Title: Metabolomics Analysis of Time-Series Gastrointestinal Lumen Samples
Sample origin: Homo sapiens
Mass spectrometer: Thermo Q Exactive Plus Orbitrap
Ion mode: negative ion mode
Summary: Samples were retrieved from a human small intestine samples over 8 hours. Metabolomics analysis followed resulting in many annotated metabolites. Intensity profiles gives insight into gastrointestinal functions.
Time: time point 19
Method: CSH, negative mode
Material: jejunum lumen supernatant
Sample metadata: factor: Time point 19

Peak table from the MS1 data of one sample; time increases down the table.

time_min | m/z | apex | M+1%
2.85 | 365.2350 | 6.3e4 | -
2.85 | 129.0904 | 5.7e4 | -
2.86 | 213.1325 | 1.3e5 | -
2.87 | 292.9447 | 2.2e5 | -
2.87 | 305.0220 | 1.1e5 | -
2.87 | 300.9113 | 7.8e4 | -
2.88 | 212.0992 | 1.6e5 | -
2.88 | 434.8596 | 1.1e5 | -
2.88 | 292.8902 | 3.4e5 | -
2.88 | 155.9453 | 3.2e5 | -
2.89 | 307.2631 | 1.3e5 | -
2.90 | 212.0957 | 1.7e5 | -
2.91 | 287.9103 | 1.4e5 | -
2.92 | 268.9002 | 1.1e5 | -
2.92 | 136.9351 | 9.7e4 | -
2.92 | 382.9137 | 8.9e4 | -
2.93 | 209.9331 | 1.5e5 | -
2.93 | 212.0992 | 1.2e5 | -
2.94 | 135.0340 | 2.0e5 | -
2.94 | 242.9842 | 8.5e4 | -
2.94 | 446.2220 | 1.1e5 | -
2.95 | 389.2894 | 3.9e5 | -
2.95 | 213.1356 | 1.4e5 | -
2.95 | 470.2669 | 1.0e5 | -
2.96 | 215.0032 | 4.2e5 | -
2.96 | 288.9076 | 3.7e5 | -
2.96 | 135.0341 | 2.1e5 | -
2.96 | 262.0199 | 1.9e5 | -
2.96 | 220.9946 | 5.8e4 | -
2.97 | 469.2097 | 8.4e4 | -
2.98 | 297.9964 | 1.1e5 | -
2.98 | 284.9894 | 5.8e4 | -
2.98 | 391.3023 | 5.7e4 | -
2.99 | 199.1691 | 1.1e5 | -
2.99 | 445.2198 | 2.7e5 | -
2.99 | 233.9228 | 2.6e5 | -
2.99 | 409.2429 | 1.9e5 | -
2.99 | 119.0234 | 9.0e4 | -
2.99 | 312.1709 | 5.8e4 | -
3.00 | 370.8673 | 1.4e5 | -
